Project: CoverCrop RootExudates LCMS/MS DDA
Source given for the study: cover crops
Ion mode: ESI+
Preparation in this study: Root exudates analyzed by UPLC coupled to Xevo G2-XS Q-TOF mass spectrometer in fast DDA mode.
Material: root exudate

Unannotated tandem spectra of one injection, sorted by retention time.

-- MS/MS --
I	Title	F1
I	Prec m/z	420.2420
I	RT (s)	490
idx        mass       Abundance
1          420.2377   766
2          403.1415   410
3          402.2563   302
4          336.1185   403
5          335.1223   539
6          335.1064   547
7          334.2090   446
8          332.2401   1000
9          250.1476   754
10         195.1056   381
11         193.0830   302
12         192.1159   439
13         133.0926   288
14         113.0612   496

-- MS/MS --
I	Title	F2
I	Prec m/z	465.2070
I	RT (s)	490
idx        mass       Abundance
1          436.2181   102
2          435.2214   1000
3          406.2125   134
4          405.2310   88
5          405.2094   614
6          394.1677   81
7          376.2126   83
8          376.1966   140
9          375.2032   432
10         375.1807   85
11         345.1929   570
12         315.1763   169
13         255.1581   96
14         155.1448   79

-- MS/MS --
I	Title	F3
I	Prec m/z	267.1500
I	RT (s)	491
idx        mass       Abundance
1          250.0803   436
2          224.1441   622
3          220.1170   271
4          196.1154   278
5          191.1786   1000
6          161.1316   542
7          149.1322   266
8          123.1187   298
9          123.0856   314
10         121.0988   298
11         109.1064   383
12         107.0836   298
13         95.0880    344
14         95.0829    278

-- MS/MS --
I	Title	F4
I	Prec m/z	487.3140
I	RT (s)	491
idx        mass       Abundance
1          469.3334   1000
2          452.3249   221
3          451.3335   361
4          451.3174   420
5          440.3275   245
6          439.3225   313
7          423.3329   233
8          405.3208   321
9          395.1662   217
10         316.2773   245
11         301.2345   197
12         265.1252   201
13         233.1540   185
14         89.0646    293

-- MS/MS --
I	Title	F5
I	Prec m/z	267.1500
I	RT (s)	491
idx        mass       Abundance
1          251.1727   324
2          250.1578   366
3          237.1473   309
4          217.1999   1000
5          185.1216   324
6          161.1375   356
7          149.1319   492
8          147.1226   580
9          135.1170   303
10         121.1072   479
11         107.0848   790
12         105.0708   377
13         93.0725    643
14         77.0091    293

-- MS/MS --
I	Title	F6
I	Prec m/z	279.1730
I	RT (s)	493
idx        mass       Abundance
1          263.0848   45
2          262.0957   48
3          262.0805   222
4          247.0614   46
5          202.0461   59
6          201.0468   1000
7          173.0517   43

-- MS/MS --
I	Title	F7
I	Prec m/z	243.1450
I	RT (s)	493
idx        mass       Abundance
1          213.1264   282
2          209.1357   120
3          202.1098   106
4          185.1371   155
5          162.0976   938
6          162.0891   1000
7          145.0667   118
8          144.0856   109
9          144.0777   143
10         123.1225   175
11         117.0822   152
12         109.1058   145
13         95.0908    191
14         95.0848    154

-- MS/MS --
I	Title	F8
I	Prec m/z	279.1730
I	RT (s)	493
idx        mass       Abundance
1          263.0837   60
2          262.0811   254
3          247.0565   42
4          202.0510   126
5          201.0467   1000
6          173.0489   56

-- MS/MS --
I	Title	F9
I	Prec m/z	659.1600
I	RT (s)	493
idx        mass       Abundance
1          543.3932   188
2          536.8150   218
3          511.1747   168
4          511.1478   245
5          495.1979   205
6          435.1237   529
7          435.1003   257
8          413.1287   402
9          335.1054   171
10         269.1414   158
11         265.1131   359
12         265.1033   363
13         229.0521   1000
14         207.0624   312

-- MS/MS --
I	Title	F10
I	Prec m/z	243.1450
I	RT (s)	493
idx        mass       Abundance
1          213.1313   207
2          209.1412   77
3          209.1307   116
4          202.0707   73
5          187.1206   77
6          185.1320   155
7          169.1144   210
8          162.0938   1000
9          159.0704   79
10         144.0879   143
11         144.0789   119
12         119.0884   109
13         105.0474   125
14         95.0846    116

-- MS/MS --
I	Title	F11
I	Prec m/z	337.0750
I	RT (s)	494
idx        mass       Abundance
1          321.0804   437
2          291.1908   460
3          291.1275   460
4          277.2507   540
5          260.0526   1000
6          241.1886   494
7          235.1354   517
8          228.1464   540
9          179.1490   586
10         179.0761   747
11         160.9983   896
12         137.0588   655
13         135.0911   621
14         109.1035   586

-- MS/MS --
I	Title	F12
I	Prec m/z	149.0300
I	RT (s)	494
idx        mass       Abundance
1          105.0343   858
2          77.0443    208
3          77.0387    1000
